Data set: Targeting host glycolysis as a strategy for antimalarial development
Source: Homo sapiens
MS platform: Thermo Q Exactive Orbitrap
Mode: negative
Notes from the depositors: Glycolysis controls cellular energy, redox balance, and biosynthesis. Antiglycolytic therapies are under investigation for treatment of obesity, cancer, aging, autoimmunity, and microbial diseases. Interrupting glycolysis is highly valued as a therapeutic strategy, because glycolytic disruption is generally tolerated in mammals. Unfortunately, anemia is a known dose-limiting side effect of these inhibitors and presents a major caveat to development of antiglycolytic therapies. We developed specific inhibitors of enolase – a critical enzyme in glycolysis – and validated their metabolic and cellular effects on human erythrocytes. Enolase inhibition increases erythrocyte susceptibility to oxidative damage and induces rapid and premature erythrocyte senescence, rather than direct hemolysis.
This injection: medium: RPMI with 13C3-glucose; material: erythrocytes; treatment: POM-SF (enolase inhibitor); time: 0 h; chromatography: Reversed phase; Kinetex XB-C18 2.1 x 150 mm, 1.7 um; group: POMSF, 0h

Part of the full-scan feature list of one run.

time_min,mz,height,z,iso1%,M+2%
1.38,196.983,1.4e5,-,-,-
1.38,396.980,1.2e5,-,-,-
1.38,236.065,1.2e5,-,-,-
1.38,269.013,1.1e5,1,17,17
1.38,158.969,1.0e5,-,-,-
1.38,262.955,6.9e4,-,-,-
1.38,142.995,6.1e4,-,-,-
1.38,366.990,5.2e4,-,-,-
1.38,490.915,5.1e4,-,-,-
1.38,317.977,4.6e4,-,-,-
1.38,128.995,4.6e4,-,-,-
1.38,360.932,4.2e4,-,-,-
1.38,176.043,4.2e4,-,-,-
1.38,540.913,3.5e4,-,-,-
1.38,398.978,3.5e4,-,-,-
1.38,246.020,3.4e4,-,-,-
1.38,186.055,3.3e4,-,-,-
1.38,351.016,3.2e4,-,-,-
1.38,182.967,2.6e4,-,-,-
1.39,116.927,1.1e6,-,-,-
1.39,299.002,2.7e5,1,18,23
1.39,114.979,2.0e5,-,-,-
1.39,161.099,1.4e5,-,-,-
1.39,278.929,5.1e4,-,-,-
1.39,84.989,4.8e4,-,-,-
1.39,142.065,4.6e4,-,-,-
1.39,162.946,3.7e4,-,-,-
1.40,130.943,2.5e5,-,-,-
1.40,284.987,6.1e4,-,-,-
1.40,113.925,3.8e4,-,-,-
1.40,131.943,3.1e4,-,-,-
1.40,100.963,2.4e4,-,-,-
1.40,170.901,2.4e4,-,-,-
1.41,115.919,8.8e5,-,-,-
1.41,132.922,6.9e4,-,-,-
1.41,241.018,5.9e4,-,-,-
1.41,276.937,5.2e4,-,-,-
1.41,100.932,4.7e4,-,-,-
1.41,162.964,4.6e4,-,-,-
1.41,256.991,3.1e4,-,-,-
1.41,379.103,2.4e4,-,-,-
1.41,130.081,2.3e4,-,-,-
1.41,173.030,2.3e4,-,-,-
1.41,184.985,1.9e4,-,-,-
1.41,232.902,1.8e4,-,-,-
1.41,318.994,1.6e4,-,-,-
1.42,176.980,2.3e5,1,12,46
1.42,236.052,2.8e4,-,-,-
1.42,441.014,2.2e4,-,-,-
1.42,146.996,2.1e4,-,-,-
1.42,160.060,2.0e4,-,-,-
1.42,303.112,2.0e4,-,-,-
1.44,201.025,6.8e6,1,10,14
1.44,60.016,2.7e6,-,-,-
1.44,78.984,2.2e6,-,-,-
1.44,116.927,1.9e6,-,-,-
1.44,187.009,1.4e6,1,2,15
1.44,94.979,8.5e5,-,-,-
1.44,159.014,6.3e5,1,3,13
1.44,343.037,1.7e5,1,25,27
1.44,172.993,1.6e5,1,15,-
1.44,188.009,1.3e5,1,21,-
1.44,178.959,1.2e5,-,-,-
1.44,144.998,1.1e5,-,-,-
1.44,301.027,9.3e4,1,31,37
1.44,160.015,7.9e4,-,-,-
1.44,157.035,4.6e4,-,-,-
1.44,134.969,4.6e4,-,-,-
1.44,260.963,3.9e4,-,-,-
1.44,222.976,2.8e4,-,-,-
1.44,164.961,2.1e4,-,-,-
1.44,224.965,2.1e4,-,-,-
1.44,227.002,1.9e4,-,-,-
1.44,346.056,1.8e4,-,-,-
1.44,273.101,1.7e4,-,-,-
1.44,281.092,1.7e4,-,-,-
1.44,164.943,1.6e4,-,-,-
1.44,161.935,1.5e4,-,-,-
1.45,158.938,2.6e5,-,-,-
1.45,236.992,1.3e5,1,16,-
1.45,160.934,1.2e5,-,-,-
1.45,238.981,8.7e4,-,-,-
1.45,159.938,6.3e4,-,-,-
1.45,329.022,6.0e4,1,29,29
1.45,287.011,4.1e4,-,-,-
1.45,335.975,2.8e4,-,-,-
1.45,377.986,2.2e4,-,-,-
1.45,136.966,1.7e4,-,-,-
1.45,254.810,1.5e4,-,-,-
1.45,258.940,1.4e4,-,-,-
1.45,383.030,1.4e4,-,-,-
1.45,171.014,1.3e4,-,-,-
1.46,150.888,2.3e4,-,-,-
1.46,184.009,1.5e4,-,-,-
1.46,156.944,1.4e4,-,-,-
1.46,334.977,1.4e4,-,-,-
1.47,105.018,3.7e4,-,-,-
1.47,94.976,1.5e4,-,-,-
1.49,216.853,1.7e5,-,-,-
1.49,217.853,4.6e4,-,-,-
1.49,118.991,1.6e4,-,-,-
1.49,176.970,1.3e4,-,-,-
1.49,127.872,1.2e4,-,-,-
1.50,78.984,4.7e6,1,1,5
1.50,79.956,1.3e5,-,-,-
1.50,99.924,5.9e4,-,-,-
1.50,196.934,3.8e4,-,-,-
1.50,121.990,3.0e4,-,-,-
1.50,112.954,2.6e4,-,-,-
1.50,238.989,1.9e4,-,-,-
1.50,214.859,1.8e4,-,-,-
1.50,318.974,1.7e4,-,-,-
1.50,134.951,1.6e4,-,-,-
1.50,196.954,1.2e4,-,-,-
1.50,258.953,1.2e4,-,-,-
1.51,94.979,4.4e6,1,1,4
1.51,63.961,1.6e6,-,-,-
1.51,178.910,4.5e5,-,-,-
1.51,220.997,2.4e5,1,14,13
1.51,96.959,2.4e5,-,-,-
1.51,117.995,1.6e5,-,-,-
1.51,80.964,8.3e4,-,-,-
1.51,65.957,8.2e4,-,-,-
1.51,240.969,6.7e4,-,-,-
1.51,93.971,6.1e4,-,-,-
1.51,180.960,6.0e4,-,-,-
1.51,179.910,6.0e4,-,-,-
1.51,109.990,6.0e4,-,-,-
1.51,206.981,6.0e4,-,-,-
1.51,194.905,6.0e4,-,-,-
1.51,163.887,5.1e4,-,-,-
1.51,95.951,4.8e4,-,-,-
1.51,125.961,4.7e4,-,-,-
1.51,210.900,4.5e4,-,-,-
1.51,174.001,4.0e4,-,-,-
1.51,79.984,3.6e4,-,-,-
1.51,95.979,3.4e4,-,-,-
1.51,136.006,3.3e4,-,-,-
1.51,125.949,2.9e4,-,-,-
1.51,118.977,2.8e4,-,-,-
1.51,152.001,2.8e4,-,-,-
1.51,260.942,2.7e4,-,-,-
1.51,176.916,2.6e4,-,-,-
1.51,256.964,2.4e4,-,-,-
1.51,114.948,2.1e4,-,-,-
1.51,255.946,2.0e4,-,-,-
1.51,135.970,1.9e4,-,-,-
1.51,254.948,1.9e4,-,-,-
1.51,198.944,1.8e4,-,-,-
1.51,303.001,1.8e4,-,-,-
1.51,180.906,1.3e4,-,-,-
1.52,116.927,2.0e6,-,-,-
1.52,119.975,4.0e4,-,-,-
1.52,378.985,1.7e4,-,-,-
1.52,238.912,1.6e4,-,-,-
1.52,175.017,1.6e4,-,-,-
1.52,60.987,1.6e4,-,-,-
1.52,259.016,1.5e4,-,-,-
1.52,61.988,1.1e4,-,-,-
1.52,198.931,1.1e4,-,-,-
1.52,167.996,1.1e4,-,-,-
1.54,68.013,1.1e6,-,-,-
1.54,148.043,1.1e5,-,-,-
1.54,376.987,2.0e4,-,-,-
1.54,187.097,1.1e4,-,-,-
1.55,180.066,6.2e5,1,9,-
1.55,135.030,1.8e5,-,-,-
1.55,354.102,2.4e4,-,-,-
1.55,196.061,2.0e4,-,-,-
1.55,248.035,1.5e4,-,-,-
1.55,196.894,1.1e4,-,-,-
1.56,130.086,9.9e6,1,7,-
1.56,272.099,3.1e5,1,16,14
1.56,212.090,2.0e5,-,-,-
1.56,228.064,1.5e5,-,-,-
1.56,258.083,5.7e4,-,-,-
1.56,198.074,4.8e4,-,-,-
1.56,170.079,4.6e4,-,-,-
1.56,230.088,4.5e4,-,-,-
1.56,307.047,4.2e4,-,-,-
1.56,288.077,3.7e4,-,-,-
1.56,214.048,3.4e4,-,-,-
1.56,373.209,3.4e4,-,-,-
1.56,144.065,2.9e4,-,-,-
1.56,306.049,2.6e4,-,-,-
1.56,146.081,2.4e4,-,-,-
1.56,553.663,2.3e4,-,-,-
1.56,246.066,2.1e4,-,-,-
1.56,188.045,2.1e4,-,-,-
1.57,96.968,8.7e5,-,-,-
1.57,85.003,6.9e5,-,-,-
1.57,174.933,2.8e4,-,-,-
1.57,168.077,1.6e4,-,-,-
1.58,60.016,2.1e6,-,-,-
1.58,68.013,1.4e6,-,-,-
1.58,83.023,1.2e6,-,-,-
1.58,136.050,8.0e4,-,-,-
1.58,156.998,3.6e4,-,-,-
1.58,359.015,3.4e4,-,-,-
1.58,333.951,1.3e4,-,-,-
1.58,215.004,1.2e4,-,-,-
1.60,207.105,1.2e4,-,-,-
1.61,60.016,1.8e6,-,-,-
1.61,75.007,7.1e5,-,-,-
1.61,217.020,2.1e4,-,-,-
1.61,142.995,1.1e4,-,-,-
1.66,60.016,1.8e6,-,-,-
1.66,68.013,1.6e6,-,-,-
1.66,85.003,8.6e5,-,-,-
1.66,188.013,1.5e4,-,-,-
1.66,187.108,1.0e4,-,-,-
1.67,317.004,1.3e4,-,-,-
1.67,150.947,1.1e4,-,-,-
1.68,136.050,1.1e5,-,-,-
1.68,189.979,1.3e4,-,-,-
1.68,307.080,1.3e4,-,-,-
1.68,68.997,1.1e4,-,-,-
1.70,83.024,1.5e6,-,-,-
1.70,96.968,8.9e5,-,-,-
1.70,98.023,8.1e5,-,-,-
1.70,89.023,6.0e5,-,-,-
1.70,109.039,3.4e5,-,-,-
1.70,152.045,6.5e4,-,-,-
1.70,426.022,4.6e4,-,-,-
1.70,192.958,2.2e4,-,-,-
1.70,188.971,1.9e4,-,-,-
1.70,178.050,1.9e4,-,-,-
1.70,254.959,1.6e4,-,-,-
1.70,118.950,1.4e4,-,-,-
1.70,108.027,1.4e4,-,-,-
1.70,219.007,1.3e4,-,-,-
1.70,164.034,1.3e4,-,-,-
1.70,149.023,1.1e4,-,-,-
1.70,212.075,1.1e4,-,-,-
1.71,203.082,1.3e4,-,-,-
1.72,60.016,1.7e6,-,-,-
1.75,61.987,5.5e5,-,-,-
1.75,152.071,1.2e4,-,-,-
1.75,88.047,1.1e4,-,-,-
1.75,125.023,1.0e4,-,-,-
1.76,72.992,5.0e5,-,-,-
1.80,174.946,1.2e4,-,-,-
1.80,130.094,1.1e4,-,-,-
1.81,109.998,1.3e4,-,-,-
1.82,60.016,1.7e6,1,1,-
1.82,83.023,1.5e6,-,-,-
1.82,75.007,8.8e5,-,-,-
1.82,74.023,3.0e5,1,3,-
1.82,136.050,1.0e5,-,-,-
1.82,116.024,1.1e4,-,-,-
1.82,68.014,1.1e4,-,-,-
1.82,147.040,1.0e4,-,-,-
1.84,138.055,1.3e5,1,8,-
1.84,168.066,2.3e4,-,-,-
1.85,83.024,1.3e6,-,-,-
1.86,60.016,1.8e6,1,1,-
1.86,74.023,2.8e5,-,-,-
1.89,161.011,1.7e4,-,-,-
1.89,118.050,1.1e4,-,-,-
1.93,60.018,3.0e4,-,-,-
1.94,83.023,1.3e6,-,-,-
1.94,89.023,5.9e5,-,-,-
1.99,102.063,1.3e4,-,-,-
2.00,60.018,2.6e4,-,-,-
2.03,202.029,1.4e4,-,-,-
2.03,161.011,1.3e4,-,-,-
2.04,190.054,1.5e4,-,-,-
2.06,68.014,1.1e4,-,-,-
2.07,136.050,1.1e5,-,-,-
2.07,134.895,1.7e4,-,-,-
2.07,148.039,1.0e4,-,-,-
2.08,85.003,1.0e6,-,-,-
2.08,75.007,8.6e5,-,-,-
2.08,98.023,8.6e5,-,-,-
2.08,96.968,6.0e5,-,-,-
2.08,61.987,5.7e5,-,-,-
2.08,74.023,2.9e5,-,-,-
2.08,108.019,1.8e5,-,-,-
2.13,68.013,1.4e6,-,-,-
2.13,75.007,7.9e5,-,-,-
2.15,83.023,1.3e6,-,-,-
2.16,68.013,1.3e6,-,-,-
2.19,136.050,1.1e5,-,-,-
2.19,187.097,1.1e4,-,-,-
2.20,60.016,1.6e6,-,-,-
2.20,228.205,1.3e4,-,-,-
2.26,83.023,1.3e6,-,-,-
2.26,237.974,1.0e4,-,-,-
2.28,68.013,1.5e6,-,-,-
2.28,74.023,2.8e5,-,-,-
2.28,60.018,2.2e4,-,-,-
2.29,83.024,1.3e6,-,-,-
2.34,60.016,1.6e6,-,-,-
2.37,68.013,1.7e6,-,-,-
2.37,75.007,9.4e5,-,-,-
2.37,136.050,1.2e5,-,-,-
2.37,127.998,1.2e4,-,-,-
2.38,85.003,1.0e6,-,-,-
2.38,74.023,2.8e5,1,3,-
2.38,165.074,6.0e4,-,-,-
2.39,152.045,7.6e4,-,-,-
2.45,246.075,1.4e4,-,-,-
2.46,60.018,4.1e4,-,-,-
2.46,134.895,1.8e4,-,-,-
2.50,147.044,3.0e4,-,-,-
2.51,60.016,1.4e6,-,-,-
2.51,74.023,2.9e5,-,-,-
2.51,196.061,1.2e4,-,-,-
2.52,68.013,1.6e6,-,-,-
2.52,83.023,1.5e6,-,-,-
2.52,85.003,9.8e5,-,-,-
2.52,98.023,8.9e5,-,-,-
2.52,164.071,6.1e5,-,-,-
2.52,72.992,5.7e5,-,-,-
2.52,136.050,1.2e5,-,-,-
2.52,214.072,1.0e4,-,-,-
2.55,68.014,1.6e4,-,-,-
2.56,159.065,1.1e4,-,-,-
2.58,68.013,1.6e6,-,-,-
2.58,85.003,9.2e5,-,-,-
2.58,74.023,2.8e5,-,-,-
2.62,60.016,1.6e6,-,-,-
2.63,83.024,1.3e6,-,-,-
2.71,60.018,2.9e4,-,-,-
2.72,68.013,1.5e6,-,-,-
2.74,85.003,8.8e5,-,-,-
2.74,74.023,2.7e5,-,-,-
2.76,68.013,1.5e6,-,-,-
2.76,75.007,9.1e5,-,-,-
2.77,83.023,1.5e6,-,-,-
2.77,98.023,8.2e5,-,-,-
2.77,136.050,1.2e5,-,-,-
2.81,60.016,1.3e6,-,-,-
2.82,83.022,1.7e4,-,-,-
2.85,89.023,5.8e5,-,-,-
2.85,136.050,1.1e5,-,-,-
2.86,83.023,1.5e6,-,-,-
2.86,75.007,9.2e5,-,-,-
2.86,74.023,2.9e5,-,-,-
2.87,60.016,1.7e6,-,-,-
2.91,68.013,1.6e6,-,-,-
2.91,83.023,1.4e6,-,-,-
2.91,136.050,1.2e5,-,-,-
2.95,60.016,1.7e6,-,-,-
